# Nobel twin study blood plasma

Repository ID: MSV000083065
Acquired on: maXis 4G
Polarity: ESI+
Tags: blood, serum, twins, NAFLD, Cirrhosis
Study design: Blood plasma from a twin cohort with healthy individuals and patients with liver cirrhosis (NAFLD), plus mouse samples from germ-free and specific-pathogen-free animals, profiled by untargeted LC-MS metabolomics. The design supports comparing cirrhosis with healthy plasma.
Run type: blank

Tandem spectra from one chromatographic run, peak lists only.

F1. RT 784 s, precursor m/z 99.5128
<productMz>79.0008 88.0050 89.0039 97.0100 98.0055</productMz>
<y>114 1000 134 897 652</y>

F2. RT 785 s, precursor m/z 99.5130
<productMz>83.9956 88.0047 97.0097 98.0058</productMz>
<y>23 547 1000 83</y>

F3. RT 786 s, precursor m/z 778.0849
<productMz>184.0739 215.9717 223.0606 233.9846 236.9585 243.9409 246.9225 297.9297 299.0697 317.9336 355.0780 429.9485 449.9635 541.9641 693.7946 693.8430 693.9908 694.9984 695.9994 735.9813 736.0383 737.0515</productMz>
<y>43 47 34 31 36 38 44 50 27 42 26 87 62 64 27 31 1000 144 35 48 273 113</y>

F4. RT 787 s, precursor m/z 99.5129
<productMz>79.9961 83.9937 84.9957 88.0054 97.0101 98.0068</productMz>
<y>183 84 79 1000 989 88</y>

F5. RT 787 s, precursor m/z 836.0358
<productMz>80.9559 97.0626 146.9829 147.0636 165.0919 184.0735 215.9778 238.1126 285.0098 297.1310 299.0625 371.1068 390.7304 483.2950 527.3958 599.9603 655.9795 807.9124 807.9933 808.9942 834.2352 836.0258</productMz>
<y>121 138 263 135 226 195 148 138 151 145 172 135 145 148 128 131 199 178 670 158 128 1000</y>

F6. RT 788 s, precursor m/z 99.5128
<productMz>78.9993 86.9431 87.9556 88.0075 89.0030 97.0103 98.0079</productMz>
<y>130 112 115 852 509 1000 479</y>

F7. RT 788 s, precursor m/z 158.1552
<productMz>97.0641 98.0744 99.0815 111.1197 115.0940 116.9733 117.9611 133.9572 133.9780 135.9731 136.9705 149.9484 158.1528</productMz>
<y>95 79 66 59 100 100 288 68 204 98 36 104 1000</y>

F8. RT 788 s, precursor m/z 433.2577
<productMz>101.0636 103.9774 135.0846 143.0125 155.0301 190.9025 192.8851 201.0292 223.0871 227.1266 275.2285 293.0074 298.9135 300.0515 317.1072 376.1935 388.7770 388.7967 390.2769 397.0840 431.1946 433.2565</productMz>
<y>191 117 145 115 96 96 93 87 93 93 87 112 93 96 87 96 164 134 109 115 227 1000</y>

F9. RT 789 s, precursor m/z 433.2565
<productMz>80.9490 83.0845 85.0991 97.0637 113.0615 123.1165 125.0956 175.0381 177.0970 189.1287 190.9041 204.9530 205.1591 223.9799 229.0004 262.8856 272.1315 333.1727 335.3338 357.2292 419.3577 433.2547</productMz>
<y>69 100 62 84 77 84 80 64 60 66 113 66 60 66 80 60 122 58 104 60 62 1000</y>

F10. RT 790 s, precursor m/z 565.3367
<productMz>117.0950 155.0314 201.1147 212.1317 243.0872 281.2965 282.2779 282.8193 283.2805 284.2851 299.2679 299.3108 309.3325 310.3106 311.3155 327.3383 341.3007 394.1997 499.7311 562.4194 563.2830 565.3352</productMz>
<y>24 28 20 20 27 57 329 23 45 26 26 81 84 492 191 103 25 21 25 34 29 1000</y>

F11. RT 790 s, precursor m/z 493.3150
<productMz>97.1026 123.0418 152.1527 156.0752 169.0308 188.8374 214.8047 223.0264 244.8918 267.1181 274.8046 283.1596 290.8026 299.1487 301.2757 314.8092 332.8301 370.1929 433.1681 445.7245 489.8070 493.3143</productMz>
<y>94 129 119 89 89 78 81 84 101 94 104 111 129 109 84 84 149 96 84 111 162 1000</y>

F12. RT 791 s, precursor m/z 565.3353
<productMz>85.1045 123.0823 133.0298 173.0181 191.1810 281.2992 282.2802 283.2784 299.3053 309.3235 310.3112 311.3109 327.3379 328.1560 328.3358 339.3275 377.1592 475.3105 533.2630 533.4916 563.4984 565.3347</productMz>
<y>18 20 19 20 20 125 376 20 64 46 362 52 61 17 22 17 19 17 17 17 25 1000</y>
